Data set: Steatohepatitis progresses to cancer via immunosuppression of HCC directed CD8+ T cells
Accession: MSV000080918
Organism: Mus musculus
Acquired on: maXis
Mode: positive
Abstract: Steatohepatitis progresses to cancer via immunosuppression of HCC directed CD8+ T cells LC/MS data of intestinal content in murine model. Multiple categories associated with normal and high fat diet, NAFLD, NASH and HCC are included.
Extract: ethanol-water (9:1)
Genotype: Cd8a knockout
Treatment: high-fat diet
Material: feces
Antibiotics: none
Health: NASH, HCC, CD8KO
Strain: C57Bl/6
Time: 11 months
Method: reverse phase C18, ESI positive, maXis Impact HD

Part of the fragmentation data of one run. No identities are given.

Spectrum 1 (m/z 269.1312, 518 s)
(202.1014 m/z, 11.16)|(209.1120 m/z, 43.21)|(210.1144 m/z, 8.64)|(216.1202 m/z, 10.80)|(218.1173 m/z, 9.36)|(228.1197 m/z, 27.98)|(230.1141 m/z, 9.24)|(239.1200 m/z, 100.00)|(251.1214 m/z, 25.56)|(269.1330 m/z, 55.08)

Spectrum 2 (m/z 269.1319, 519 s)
(169.0921 m/z, 7.80)|(202.1015 m/z, 12.62)|(209.1104 m/z, 9.50)|(216.1168 m/z, 12.77)|(228.1191 m/z, 43.82)|(229.1242 m/z, 13.90)|(239.1212 m/z, 100.00)|(240.1251 m/z, 16.46)|(246.1289 m/z, 8.09)|(251.1208 m/z, 15.75)

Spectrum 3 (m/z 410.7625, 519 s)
(86.0962 m/z, 12.01)|(203.1481 m/z, 8.95)|(313.2024 m/z, 10.92)|(343.1994 m/z, 100.00)|(344.2007 m/z, 14.42)|(361.2048 m/z, 45.19)|(373.2765 m/z, 10.26)|(389.2296 m/z, 9.39)|(396.3496 m/z, 12.88)|(410.7674 m/z, 58.74)

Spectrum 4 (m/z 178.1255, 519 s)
(119.0484 m/z, 10.44)|(131.0042 m/z, 16.96)|(149.0144 m/z, 10.00)|(155.9743 m/z, 9.56)|(160.9696 m/z, 9.13)|(178.1255 m/z, 100.00)

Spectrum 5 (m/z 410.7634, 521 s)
(86.0977 m/z, 25.63)|(269.1067 m/z, 12.82)|(311.1926 m/z, 13.93)|(313.2051 m/z, 12.82)|(331.2216 m/z, 15.04)|(343.1948 m/z, 67.14)|(344.1929 m/z, 32.86)|(361.2094 m/z, 48.75)|(361.2535 m/z, 13.09)|(410.7641 m/z, 100.00)

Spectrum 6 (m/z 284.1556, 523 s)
(202.1024 m/z, 12.28)|(210.1193 m/z, 10.27)|(217.1257 m/z, 7.35)|(224.1318 m/z, 13.60)|(231.1432 m/z, 9.02)|(243.1452 m/z, 8.26)|(245.1440 m/z, 10.41)|(254.1446 m/z, 100.00)|(255.1507 m/z, 10.75)|(284.1544 m/z, 51.42)

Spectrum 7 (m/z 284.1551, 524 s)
(202.1020 m/z, 6.89)|(217.1251 m/z, 9.03)|(224.1342 m/z, 20.39)|(233.1417 m/z, 11.82)|(243.1427 m/z, 12.57)|(245.1455 m/z, 18.15)|(254.1456 m/z, 87.60)|(255.1470 m/z, 9.69)|(266.1463 m/z, 25.61)|(284.1550 m/z, 100.00)

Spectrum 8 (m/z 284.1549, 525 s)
(168.0794 m/z, 9.71)|(202.1031 m/z, 16.25)|(209.1093 m/z, 10.35)|(217.1252 m/z, 11.15)|(233.1381 m/z, 12.10)|(254.1438 m/z, 100.00)|(255.1434 m/z, 10.51)|(266.1441 m/z, 33.59)|(267.1540 m/z, 10.67)|(284.1566 m/z, 47.92)

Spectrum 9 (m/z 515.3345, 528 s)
(85.1007 m/z, 6.09)|(155.0112 m/z, 9.84)|(341.3090 m/z, 100.00)|(342.3109 m/z, 26.61)|(343.3115 m/z, 7.57)|(348.2419 m/z, 17.83)|(348.7475 m/z, 7.93)|(477.2951 m/z, 9.63)|(513.3207 m/z, 15.71)|(515.3362 m/z, 99.22)

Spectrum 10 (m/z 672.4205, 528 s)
(95.0863 m/z, 19.06)|(121.1040 m/z, 10.63)|(122.0656 m/z, 17.03)|(220.0379 m/z, 100.00)|(268.0605 m/z, 46.88)|(286.0690 m/z, 27.32)|(304.0817 m/z, 68.12)|(348.2392 m/z, 18.04)|(369.3586 m/z, 22.09)|(672.4238 m/z, 62.74)

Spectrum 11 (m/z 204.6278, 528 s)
(79.0535 m/z, 9.71)|(121.0989 m/z, 8.09)|(131.0011 m/z, 12.77)|(135.1198 m/z, 9.53)|(149.0135 m/z, 18.88)|(167.0258 m/z, 17.44)|(193.0926 m/z, 8.28)|(193.1185 m/z, 100.00)|(194.1211 m/z, 6.65)|(202.1250 m/z, 32.74)

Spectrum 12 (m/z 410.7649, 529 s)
(135.1211 m/z, 17.93)|(151.1161 m/z, 9.69)|(269.1273 m/z, 12.99)|(311.1940 m/z, 11.76)|(329.2024 m/z, 12.57)|(343.1958 m/z, 100.00)|(344.1992 m/z, 18.97)|(361.2066 m/z, 45.56)|(368.2343 m/z, 10.93)|(410.7700 m/z, 63.28)

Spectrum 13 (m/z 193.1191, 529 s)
(121.1041 m/z, 32.96)|(124.0882 m/z, 27.47)|(130.9997 m/z, 48.34)|(149.0138 m/z, 56.05)|(149.1644 m/z, 23.07)|(153.1385 m/z, 29.66)|(174.1020 m/z, 23.07)|(175.0861 m/z, 27.47)|(177.1275 m/z, 26.37)|(193.1171 m/z, 100.00)

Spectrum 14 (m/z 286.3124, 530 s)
(85.1032 m/z, 17.30)|(206.9349 m/z, 8.65)|(234.8624 m/z, 9.73)|(237.1207 m/z, 9.19)|(251.2746 m/z, 9.19)|(254.1463 m/z, 20.00)|(255.1498 m/z, 12.16)|(267.1427 m/z, 8.65)|(284.1552 m/z, 15.94)|(286.3123 m/z, 100.00)

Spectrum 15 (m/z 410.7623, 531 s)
(95.0875 m/z, 11.47)|(130.0544 m/z, 12.84)|(150.0603 m/z, 23.17)|(163.0126 m/z, 13.31)|(184.0774 m/z, 18.12)|(343.1961 m/z, 100.00)|(344.1992 m/z, 28.22)|(361.2065 m/z, 35.55)|(363.2182 m/z, 12.38)|(410.7659 m/z, 56.45)

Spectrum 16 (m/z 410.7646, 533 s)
(97.1056 m/z, 14.00)|(163.0178 m/z, 22.92)|(163.1465 m/z, 10.75)|(343.1959 m/z, 100.00)|(344.2036 m/z, 25.56)|(361.2041 m/z, 57.42)|(362.2094 m/z, 12.37)|(367.2120 m/z, 10.75)|(381.2092 m/z, 10.35)|(410.7669 m/z, 56.20)

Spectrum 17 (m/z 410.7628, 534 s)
(80.9484 m/z, 8.62)|(86.1091 m/z, 9.33)|(187.0289 m/z, 8.39)|(207.1017 m/z, 9.09)|(223.1520 m/z, 8.62)|(343.1926 m/z, 100.00)|(344.1964 m/z, 37.77)|(361.2064 m/z, 39.40)|(362.2010 m/z, 9.09)|(410.7603 m/z, 20.04)

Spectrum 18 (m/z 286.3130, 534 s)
(158.0467 m/z, 4.64)|(187.0819 m/z, 5.24)|(203.1137 m/z, 7.64)|(224.1325 m/z, 5.84)|(254.1453 m/z, 11.68)|(255.1465 m/z, 7.34)|(256.3082 m/z, 6.29)|(266.1522 m/z, 8.69)|(269.0030 m/z, 10.03)|(286.3129 m/z, 100.00)

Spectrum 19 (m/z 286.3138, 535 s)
(85.0955 m/z, 6.49)|(123.0799 m/z, 9.04)|(217.1285 m/z, 9.89)|(229.1172 m/z, 14.40)|(241.0220 m/z, 6.49)|(255.1367 m/z, 10.17)|(255.1554 m/z, 7.63)|(264.1350 m/z, 8.47)|(267.1626 m/z, 11.02)|(286.3143 m/z, 100.00)

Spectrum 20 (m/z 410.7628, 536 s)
(150.0593 m/z, 9.79)|(171.1423 m/z, 8.54)|(329.1130 m/z, 7.29)|(331.2192 m/z, 10.21)|(343.2011 m/z, 100.00)|(344.2006 m/z, 24.38)|(361.2076 m/z, 30.62)|(362.2072 m/z, 7.71)|(371.1967 m/z, 7.92)|(410.7654 m/z, 27.08)

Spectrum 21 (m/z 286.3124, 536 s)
(147.1180 m/z, 7.07)|(183.0870 m/z, 6.86)|(194.0860 m/z, 5.82)|(217.1281 m/z, 6.24)|(219.1827 m/z, 7.90)|(239.0994 m/z, 6.45)|(239.1163 m/z, 6.86)|(255.1564 m/z, 6.24)|(284.3344 m/z, 6.24)|(286.3130 m/z, 100.00)

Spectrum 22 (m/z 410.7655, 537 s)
(86.0987 m/z, 14.32)|(133.1029 m/z, 15.19)|(161.1020 m/z, 13.23)|(163.0154 m/z, 11.93)|(184.0707 m/z, 9.98)|(343.1966 m/z, 100.00)|(344.2044 m/z, 9.98)|(351.1773 m/z, 9.33)|(361.2050 m/z, 36.45)|(410.7640 m/z, 74.41)

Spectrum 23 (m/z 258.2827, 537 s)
(95.0895 m/z, 7.51)|(161.1363 m/z, 4.19)|(212.1514 m/z, 6.18)|(248.1335 m/z, 4.64)|(258.2805 m/z, 100.00)

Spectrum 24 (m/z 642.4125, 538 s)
(215.1849 m/z, 8.25)|(220.0405 m/z, 87.89)|(238.0524 m/z, 26.32)|(256.0579 m/z, 19.15)|(274.0728 m/z, 100.00)|(275.0729 m/z, 16.22)|(369.3514 m/z, 14.10)|(639.3989 m/z, 10.64)|(640.4240 m/z, 10.11)|(642.4175 m/z, 74.46)

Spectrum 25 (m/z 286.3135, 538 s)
(113.0593 m/z, 9.68)|(124.0801 m/z, 4.52)|(125.1298 m/z, 5.16)|(160.9854 m/z, 4.84)|(179.0887 m/z, 5.00)|(214.1469 m/z, 3.87)|(244.1408 m/z, 4.52)|(244.2696 m/z, 4.03)|(284.3361 m/z, 10.81)|(286.3138 m/z, 100.00)

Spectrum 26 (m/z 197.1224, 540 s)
(79.0546 m/z, 26.03)|(93.0725 m/z, 14.12)|(95.0885 m/z, 27.51)|(131.0025 m/z, 53.91)|(134.1058 m/z, 10.78)|(149.0139 m/z, 95.56)|(161.1351 m/z, 18.59)|(167.0221 m/z, 100.00)|(177.1695 m/z, 10.78)|(197.1248 m/z, 35.69)

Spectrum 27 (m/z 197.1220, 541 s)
(95.0840 m/z, 9.84)|(112.9937 m/z, 13.04)|(116.9847 m/z, 9.31)|(123.1123 m/z, 7.18)|(131.0026 m/z, 36.43)|(137.0574 m/z, 7.71)|(149.0142 m/z, 100.00)|(161.1341 m/z, 15.95)|(167.0236 m/z, 43.63)|(197.1199 m/z, 39.62)

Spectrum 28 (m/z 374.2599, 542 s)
(112.0281 m/z, 8.59)|(131.0042 m/z, 12.01)|(149.0136 m/z, 5.58)|(167.0229 m/z, 7.22)|(263.2398 m/z, 29.13)|(264.2397 m/z, 5.80)|(319.1963 m/z, 5.95)|(337.2056 m/z, 17.86)|(337.2777 m/z, 10.33)|(374.2596 m/z, 100.00)

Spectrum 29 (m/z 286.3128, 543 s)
(97.1001 m/z, 6.63)|(98.0588 m/z, 7.50)|(123.1074 m/z, 7.20)|(179.1418 m/z, 7.50)|(201.0955 m/z, 6.34)|(218.1357 m/z, 6.34)|(240.0913 m/z, 9.80)|(243.1563 m/z, 12.96)|(255.1474 m/z, 10.66)|(286.3126 m/z, 100.00)

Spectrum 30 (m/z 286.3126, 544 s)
(95.0870 m/z, 5.40)|(112.0301 m/z, 5.40)|(147.0866 m/z, 4.84)|(235.1308 m/z, 8.19)|(244.1366 m/z, 4.47)|(247.0608 m/z, 5.59)|(257.2488 m/z, 4.84)|(265.1651 m/z, 6.52)|(284.3321 m/z, 4.47)|(286.3118 m/z, 100.00)

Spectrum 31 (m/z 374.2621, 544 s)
(81.0704 m/z, 14.60)|(131.0013 m/z, 16.83)|(167.0259 m/z, 29.00)|(206.1298 m/z, 16.43)|(243.1454 m/z, 20.29)|(245.2285 m/z, 26.78)|(263.2347 m/z, 19.07)|(337.2087 m/z, 38.13)|(337.2800 m/z, 19.07)|(374.2584 m/z, 100.00)

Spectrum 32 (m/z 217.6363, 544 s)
(81.0628 m/z, 20.56)|(95.0851 m/z, 33.20)|(131.0002 m/z, 64.01)|(149.0123 m/z, 69.97)|(167.0257 m/z, 39.53)|(197.1226 m/z, 83.40)|(197.2487 m/z, 15.01)|(206.1255 m/z, 100.00)|(215.1309 m/z, 20.95)|(216.1281 m/z, 15.01)

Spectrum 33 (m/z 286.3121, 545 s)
(85.1028 m/z, 5.52)|(207.0768 m/z, 6.13)|(233.2253 m/z, 6.34)|(243.1485 m/z, 12.27)|(262.0201 m/z, 8.39)|(271.2213 m/z, 7.36)|(274.1687 m/z, 6.75)|(282.1484 m/z, 6.95)|(284.3332 m/z, 7.36)|(286.3142 m/z, 100.00)

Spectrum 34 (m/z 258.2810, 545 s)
(126.0371 m/z, 9.90)|(137.0565 m/z, 6.60)|(149.1355 m/z, 5.94)|(194.0993 m/z, 9.90)|(200.0853 m/z, 5.61)|(206.1077 m/z, 6.93)|(246.1569 m/z, 8.25)|(258.2817 m/z, 100.00)

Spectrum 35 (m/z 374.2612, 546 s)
(81.0698 m/z, 11.77)|(131.0022 m/z, 10.46)|(137.1373 m/z, 8.53)|(149.0155 m/z, 16.55)|(263.2382 m/z, 16.35)|(319.1979 m/z, 15.03)|(337.2091 m/z, 28.54)|(337.2792 m/z, 11.07)|(355.2126 m/z, 8.02)|(374.2611 m/z, 100.00)

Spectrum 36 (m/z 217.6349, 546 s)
(81.0698 m/z, 17.98)|(95.0871 m/z, 23.74)|(98.9770 m/z, 23.74)|(131.0044 m/z, 65.09)|(135.1183 m/z, 14.39)|(149.0152 m/z, 58.25)|(163.1498 m/z, 15.83)|(167.0238 m/z, 36.33)|(197.1229 m/z, 87.79)|(206.1291 m/z, 100.00)

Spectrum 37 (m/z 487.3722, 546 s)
(121.1084 m/z, 4.37)|(132.1059 m/z, 6.99)|(234.0890 m/z, 10.13)|(374.2617 m/z, 4.28)|(455.3538 m/z, 4.19)|(471.3513 m/z, 4.19)|(484.3285 m/z, 4.10)|(485.2904 m/z, 22.53)|(485.3282 m/z, 68.80)|(487.3661 m/z, 100.00)

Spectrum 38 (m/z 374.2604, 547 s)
(95.0853 m/z, 8.38)|(131.0011 m/z, 11.35)|(245.2303 m/z, 19.69)|(263.2385 m/z, 31.15)|(264.2449 m/z, 8.84)|(319.2023 m/z, 9.46)|(337.2071 m/z, 31.86)|(337.2757 m/z, 14.48)|(338.2118 m/z, 9.92)|(374.2606 m/z, 100.00)

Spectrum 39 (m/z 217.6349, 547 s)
(81.0704 m/z, 22.75)|(83.0835 m/z, 5.75)|(93.0702 m/z, 9.88)|(95.0868 m/z, 13.00)|(112.9851 m/z, 6.25)|(131.0025 m/z, 47.75)|(149.0138 m/z, 39.62)|(167.0236 m/z, 45.51)|(197.1227 m/z, 100.00)|(206.1276 m/z, 78.12)

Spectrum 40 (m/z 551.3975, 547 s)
(131.0033 m/z, 10.83)|(197.1205 m/z, 12.03)|(206.1270 m/z, 13.32)|(319.1960 m/z, 9.40)|(337.2063 m/z, 24.87)|(355.2170 m/z, 7.21)|(374.2616 m/z, 100.00)|(374.7627 m/z, 51.81)|(375.2642 m/z, 9.34)|(551.3974 m/z, 12.56)

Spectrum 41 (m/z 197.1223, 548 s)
(81.0669 m/z, 27.59)|(83.0851 m/z, 11.21)|(100.9912 m/z, 13.79)|(123.1139 m/z, 15.09)|(131.0025 m/z, 100.00)|(135.1220 m/z, 22.84)|(137.1315 m/z, 15.52)|(149.0141 m/z, 64.65)|(167.0237 m/z, 63.77)|(197.1235 m/z, 89.65)

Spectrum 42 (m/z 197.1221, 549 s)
(79.0532 m/z, 14.72)|(95.0872 m/z, 15.95)|(97.0637 m/z, 19.02)|(109.0995 m/z, 16.56)|(123.1220 m/z, 14.42)|(137.1334 m/z, 21.17)|(147.1192 m/z, 14.72)|(149.0159 m/z, 100.00)|(167.0226 m/z, 24.84)|(197.1203 m/z, 41.11)

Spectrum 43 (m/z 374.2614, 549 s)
(109.1006 m/z, 9.46)|(131.0034 m/z, 10.31)|(149.0143 m/z, 12.66)|(206.1252 m/z, 10.22)|(245.2272 m/z, 9.65)|(263.2400 m/z, 50.98)|(264.2434 m/z, 8.95)|(337.2066 m/z, 36.72)|(337.2719 m/z, 14.50)|(374.2608 m/z, 100.00)

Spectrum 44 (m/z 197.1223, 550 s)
(81.0707 m/z, 17.63)|(95.0865 m/z, 20.31)|(121.1078 m/z, 18.01)|(131.0033 m/z, 68.21)|(137.1342 m/z, 24.13)|(149.0148 m/z, 100.00)|(167.0228 m/z, 46.75)|(185.0381 m/z, 23.75)|(193.1678 m/z, 14.56)|(197.1239 m/z, 67.43)

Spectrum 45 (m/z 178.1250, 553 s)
(86.0571 m/z, 10.54)|(112.0602 m/z, 4.05)|(119.0484 m/z, 7.30)|(123.0873 m/z, 7.84)|(133.0780 m/z, 5.68)|(134.0767 m/z, 8.92)|(136.9534 m/z, 4.32)|(178.1268 m/z, 100.00)

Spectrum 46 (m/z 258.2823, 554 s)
(109.0904 m/z, 8.20)|(149.0135 m/z, 8.53)|(167.0249 m/z, 7.21)|(199.0837 m/z, 8.20)|(200.0687 m/z, 8.53)|(200.1223 m/z, 7.87)|(211.1327 m/z, 7.87)|(228.1021 m/z, 7.21)|(241.0937 m/z, 8.53)|(258.2816 m/z, 100.00)

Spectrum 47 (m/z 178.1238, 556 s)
(91.0488 m/z, 13.18)|(92.0594 m/z, 14.55)|(119.0467 m/z, 31.37)|(126.9681 m/z, 10.91)|(138.1002 m/z, 13.64)|(148.0930 m/z, 7.73)|(161.1403 m/z, 9.55)|(178.1206 m/z, 100.00)

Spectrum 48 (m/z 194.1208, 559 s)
(93.0677 m/z, 8.89)|(95.0861 m/z, 9.26)|(135.0466 m/z, 49.27)|(149.0133 m/z, 5.18)|(167.0214 m/z, 9.63)|(176.0911 m/z, 7.41)|(177.1061 m/z, 10.37)|(190.1177 m/z, 18.52)|(194.1211 m/z, 100.00)

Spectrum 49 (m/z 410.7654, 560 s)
(150.0602 m/z, 15.77)|(227.1814 m/z, 9.16)|(283.2655 m/z, 11.45)|(339.2154 m/z, 12.98)|(343.1966 m/z, 100.00)|(344.1993 m/z, 24.68)|(359.1881 m/z, 13.49)|(361.2031 m/z, 38.67)|(374.2402 m/z, 9.16)|(390.2625 m/z, 9.42)

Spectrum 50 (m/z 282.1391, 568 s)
(196.1018 m/z, 7.13)|(216.1172 m/z, 8.35)|(222.1172 m/z, 34.86)|(223.1203 m/z, 8.58)|(229.1251 m/z, 7.35)|(242.1355 m/z, 7.13)|(243.1283 m/z, 8.91)|(252.1292 m/z, 100.00)|(264.1295 m/z, 29.83)|(282.1374 m/z, 32.62)

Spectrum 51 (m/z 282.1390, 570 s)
(215.1093 m/z, 13.13)|(222.1212 m/z, 20.07)|(229.1247 m/z, 13.29)|(231.1206 m/z, 12.33)|(241.1280 m/z, 16.44)|(243.1232 m/z, 16.20)|(252.1280 m/z, 100.00)|(253.1317 m/z, 8.46)|(264.1276 m/z, 16.52)|(282.1381 m/z, 41.89)

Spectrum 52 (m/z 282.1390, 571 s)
(215.1084 m/z, 12.71)|(222.1173 m/z, 29.79)|(229.1247 m/z, 24.87)|(231.1267 m/z, 12.29)|(236.1316 m/z, 10.79)|(241.1287 m/z, 34.96)|(243.1214 m/z, 12.43)|(252.1277 m/z, 100.00)|(264.1308 m/z, 22.55)|(282.1401 m/z, 95.36)

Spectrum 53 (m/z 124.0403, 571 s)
(123.0554 m/z, 11.27)|(123.0913 m/z, 3.49)|(124.0402 m/z, 100.00)|(124.0879 m/z, 22.06)

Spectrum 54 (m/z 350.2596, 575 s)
(131.0023 m/z, 10.90)|(149.0110 m/z, 26.76)|(231.1507 m/z, 11.76)|(239.2412 m/z, 16.70)|(313.1986 m/z, 14.99)|(313.2768 m/z, 31.18)|(331.2176 m/z, 49.58)|(331.2892 m/z, 14.65)|(332.2234 m/z, 11.41)|(350.2607 m/z, 100.00)

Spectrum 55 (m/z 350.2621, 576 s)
(130.9998 m/z, 9.91)|(149.0182 m/z, 23.51)|(223.0480 m/z, 28.32)|(239.2407 m/z, 10.48)|(295.1980 m/z, 14.16)|(313.2021 m/z, 39.94)|(313.2689 m/z, 15.30)|(331.2211 m/z, 33.15)|(331.2794 m/z, 12.74)|(350.2597 m/z, 100.00)

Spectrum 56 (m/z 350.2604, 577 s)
(85.1004 m/z, 46.75)|(112.0287 m/z, 42.85)|(123.1167 m/z, 24.02)|(223.0456 m/z, 31.81)|(239.2430 m/z, 54.54)|(240.2457 m/z, 25.98)|(313.2038 m/z, 42.85)|(313.2770 m/z, 72.07)|(331.2185 m/z, 66.21)|(350.2614 m/z, 100.00)

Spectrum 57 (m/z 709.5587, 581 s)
(184.0753 m/z, 31.84)|(353.2684 m/z, 100.00)|(354.2716 m/z, 15.84)|(379.2838 m/z, 79.59)|(380.2877 m/z, 16.32)|(706.4202 m/z, 3.94)|(706.5387 m/z, 14.11)|(706.5922 m/z, 4.97)|(707.4166 m/z, 3.31)|(707.5430 m/z, 7.93)

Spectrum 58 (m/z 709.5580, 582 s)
(184.0754 m/z, 40.65)|(185.0797 m/z, 3.56)|(353.2676 m/z, 100.00)|(354.2715 m/z, 19.56)|(355.2730 m/z, 2.82)|(379.2839 m/z, 89.26)|(380.2866 m/z, 14.64)|(706.4219 m/z, 4.97)|(706.5375 m/z, 15.58)|(707.5471 m/z, 5.57)

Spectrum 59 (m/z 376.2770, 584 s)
(95.0865 m/z, 11.07)|(112.0307 m/z, 21.14)|(121.1027 m/z, 11.46)|(223.0504 m/z, 13.05)|(265.2571 m/z, 18.38)|(266.2576 m/z, 19.57)|(339.2218 m/z, 15.81)|(339.2927 m/z, 21.94)|(358.2761 m/z, 11.07)|(376.2790 m/z, 100.00)

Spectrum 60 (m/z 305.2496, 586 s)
(121.1059 m/z, 9.47)|(138.1391 m/z, 12.26)|(161.0986 m/z, 11.70)|(176.0700 m/z, 10.31)|(185.1310 m/z, 11.15)|(221.1528 m/z, 9.75)|(223.1726 m/z, 10.31)|(245.2282 m/z, 13.37)|(303.2390 m/z, 12.82)|(305.2520 m/z, 100.00)
